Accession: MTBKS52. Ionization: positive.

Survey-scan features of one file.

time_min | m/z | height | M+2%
2.36 | 297.103 | 2.4e1 | -
2.37 | 275.107 | 2.2e1 | -
2.38 | 179.050 | 5.1e1 | -
2.39 | 162.023 | 2.0e1 | -
2.41 | 535.130 | 2.7e1 | -
2.41 | 243.050 | 2.2e1 | -
2.42 | 111.022 | 2.2e1 | -
2.43 | 376.177 | 3.0e1 | -
2.44 | 169.055 | 5.6e1 | -
2.44 | 186.958 | 3.2e1 | -
2.44 | 187.061 | 4.5e1 | -
2.45 | 281.113 | 3.0e1 | -
2.46 | 247.130 | 7.4e1 | -
2.46 | 138.055 | 2.2e1 | -
2.47 | 318.192 | 2.1e1 | -
2.47 | 111.018 | 1.8e1 | -
2.49 | 452.169 | 5.6e1 | -
2.50 | 180.088 | 2.2e1 | -
2.51 | 247.964 | 6.1e1 | -
2.51 | 219.965 | 5.4e1 | -
2.51 | 171.028 | 4.9e1 | -
2.55 | 452.173 | 5.1e1 | -
2.55 | 149.061 | 5.0e1 | -
2.55 | 131.051 | 8.3e1 | -
2.55 | 128.955 | 3.4e1 | -
2.58 | 379.164 | 6.9e1 | -
2.59 | 130.968 | 5.4e1 | -
2.59 | 128.952 | 4.3e1 | -
2.59 | 179.074 | 4.1e1 | -
2.60 | 338.103 | 6.4e1 | -
2.60 | 745.380 | 5.3e1 | -
2.60 | 348.174 | 2.5e1 | -
2.61 | 206.046 | 2.5e1 | -
2.61 | 130.054 | 1.6e1 | -
2.63 | 359.226 | 2.8e1 | -
2.64 | 370.001 | 7.6e1 | -
2.64 | 252.070 | 3.3e1 | -
2.64 | 169.052 | 2.6e1 | -
2.65 | 155.034 | 3.7e1 | -
2.65 | 137.027 | 2.3e1 | -
2.66 | 203.140 | 8.7e1 | -
2.66 | 217.106 | 5.5e1 | -
2.66 | 261.044 | 5.1e1 | -
2.66 | 318.195 | 4.7e1 | -
2.66 | 249.129 | 4.8e1 | -
2.70 | 422.163 | 6.7e1 | -
2.70 | 202.110 | 4.5e1 | -
2.71 | 186.958 | 2.8e1 | -
2.71 | 405.154 | 4.7e1 | -
2.71 | 304.190 | 2.7e1 | -
2.72 | 128.951 | 4.7e1 | -
2.73 | 173.131 | 4.4e1 | -
2.73 | 201.128 | 3.6e1 | -
2.73 | 132.105 | 2.2e1 | -
2.73 | 319.140 | 2.1e1 | -
2.74 | 290.174 | 3.3e1 | -
2.75 | 251.069 | 1.9e1 | -
2.76 | 360.216 | 2.4e1 | -
2.77 | 246.147 | 5.4e1 | -
2.78 | 260.164 | 7.8e1 | -
2.78 | 159.029 | 5.3e1 | -
2.78 | 243.138 | 3.8e1 | -
2.78 | 274.180 | 3.1e1 | -
2.78 | 516.235 | 3.1e1 | -
2.78 | 260.048 | 2.4e1 | -
2.78 | 331.999 | 2.2e1 | -
2.83 | 346.200 | 3.4e1 | -
2.85 | 159.032 | 5.9e1 | -
2.85 | 132.103 | 4.9e1 | -
2.85 | 231.972 | 2.2e1 | -
2.88 | 143.119 | 1.9e1 | -
2.88 | 130.968 | 5.9e1 | -
2.88 | 401.206 | 2.1e1 | -
2.89 | 231.173 | 8.0e1 | -
2.90 | 128.953 | 4.9e1 | -
2.93 | 247.130 | 3.8e1 | -
2.93 | 350.068 | 3.7e1 | -
2.93 | 335.112 | 3.3e1 | -
2.93 | 342.216 | 2.2e1 | -
2.93 | 229.159 | 4.5e1 | -
2.93 | 111.019 | 2.5e1 | -
2.93 | 168.069 | 2.2e1 | -
2.94 | 318.169 | 3.0e1 | -
2.95 | 332.215 | 3.5e1 | -
2.96 | 186.959 | 3.4e1 | -
2.99 | 141.961 | 4.4e1 | -
2.99 | 368.226 | 2.2e1 | -
2.99 | 461.226 | 2.1e1 | -
3.01 | 111.021 | 3.4e1 | -
3.03 | 373.241 | 3.3e1 | -
3.09 | 253.121 | 8.6e1 | -
3.09 | 259.044 | 5.6e1 | -
3.09 | 450.154 | 2.7e1 | -
3.09 | 236.148 | 3.8e1 | -
3.10 | 757.174 | 3.3e1 | -
3.10 | 331.196 | 2.0e1 | -
3.11 | 379.144 | 3.3e1 | -
3.11 | 116.070 | 2.2e1 | -
3.12 | 265.160 | 4.6e1 | -
3.12 | 280.135 | 2.5e1 | -
3.15 | 700.157 | 3.8e1 | -
3.15 | 441.107 | 2.1e1 | -
3.16 | 288.205 | 1.8e1 | -
3.17 | 288.198 | 2.5e1 | -
3.18 | 623.220 | 3.5e1 | -
3.20 | 206.106 | 5.6e1 | -
3.20 | 146.063 | 4.8e1 | -
3.20 | 574.243 | 3.3e1 | -
3.20 | 190.086 | 3.3e1 | -
3.21 | 411.091 | 7.6e1 | -
3.21 | 483.046 | 5.7e1 | -
3.22 | 207.068 | 4.6e1 | -
3.23 | 165.055 | 1.7e1 | -
3.24 | 267.136 | 5.6e1 | -
3.24 | 177.059 | 2.3e1 | -
3.24 | 625.169 | 2.1e1 | -
3.25 | 166.090 | 3.0e1 | -
3.25 | 743.201 | 2.5e1 | -
3.27 | 265.146 | 2.9e1 | -
3.29 | 420.145 | 3.9e1 | -
3.29 | 641.136 | 1.8e1 | -
3.30 | 338.092 | 6.1e1 | -
3.31 | 374.228 | 5.8e1 | -
3.31 | 141.963 | 3.0e1 | -
3.31 | 277.121 | 3.6e1 | -
3.32 | 170.059 | 2.0e1 | -
3.33 | 757.217 | 5.7e1 | -
3.34 | 261.148 | 5.9e1 | -
3.35 | 442.121 | 2.7e1 | -
3.37 | 115.969 | 1.6e1 | -
3.37 | 190.054 | 5.6e1 | -
3.37 | 346.234 | 2.8e1 | -
3.37 | 259.111 | 2.6e1 | -
3.38 | 743.219 | 3.3e1 | -
3.38 | 111.019 | 3.1e1 | -
3.38 | 524.745 | 1.8e1 | -
3.40 | 552.590 | 4.2e1 | -
3.40 | 568.110 | 3.0e1 | -
3.40 | 571.256 | 2.1e1 | -
3.41 | 599.164 | 8.3e1 | -
3.42 | 186.959 | 4.2e1 | -
3.42 | 561.195 | 2.4e1 | -
3.42 | 147.048 | 2.4e1 | -
3.43 | 141.960 | 3.6e1 | -
3.45 | 113.965 | 6.0e1 | -
3.48 | 197.082 | 3.1e1 | -
3.50 | 128.953 | 5.1e1 | -
3.50 | 614.355 | 2.8e1 | -
3.51 | 374.235 | 4.7e1 | -
3.52 | 433.232 | 3.4e1 | -
3.53 | 111.023 | 3.7e1 | -
3.53 | 259.111 | 2.8e1 | -
3.54 | 745.226 | 2.5e1 | -
3.54 | 530.260 | 2.2e1 | -
3.55 | 457.115 | 7.6e1 | -
3.55 | 117.092 | 6.0e1 | -
3.55 | 363.107 | 5.8e1 | -
3.55 | 127.077 | 5.8e1 | -
3.55 | 379.072 | 2.6e1 | -
3.56 | 594.801 | 4.1e1 | -
3.56 | 233.983 | 3.6e1 | -
3.58 | 437.184 | 2.7e1 | -
3.59 | 245.187 | 3.9e1 | -
3.59 | 611.131 | 2.3e1 | -
3.59 | 600.110 | 2.5e1 | -
3.59 | 318.037 | 1.7e1 | -
3.60 | 582.684 | 7.4e1 | -
3.60 | 585.146 | 6.2e1 | -
3.60 | 634.065 | 6.2e1 | -
3.60 | 680.069 | 5.3e1 | -
3.60 | 597.155 | 5.3e1 | -
3.60 | 1164.329 | 3.9e1 | -
3.60 | 1796.375 | 2.8e1 | -
3.60 | 629.134 | 1.8e1 | -
3.61 | 619.109 | 3.2e1 | -
3.61 | 338.549 | 2.8e1 | -
3.61 | 610.109 | 1.6e1 | -
3.62 | 653.128 | 1.9e1 | -
3.63 | 693.084 | 4.5e1 | -
3.65 | 727.204 | 7.9e1 | -
3.65 | 186.959 | 3.1e1 | -
3.66 | 295.168 | 4.8e1 | -
3.67 | 293.119 | 8.0e1 | -
3.67 | 130.966 | 5.2e1 | -
3.67 | 489.103 | 2.2e1 | -
3.68 | 452.174 | 6.4e1 | -
3.68 | 212.165 | 2.2e1 | -
3.69 | 263.138 | 3.4e1 | -
3.70 | 141.961 | 3.9e1 | -
3.70 | 302.213 | 1.9e1 | -
3.70 | 263.145 | 4.0e1 | -
3.70 | 276.136 | 1.8e1 | -
3.73 | 113.966 | 5.9e1 | -
3.74 | 130.968 | 5.7e1 | -
3.74 | 668.344 | 2.7e1 | -
3.74 | 420.257 | 1.9e1 | -
3.75 | 111.983 | 1.7e1 | -
3.78 | 452.167 | 7.2e1 | -
3.78 | 433.119 | 2.4e1 | -
3.78 | 451.128 | 2.2e1 | -
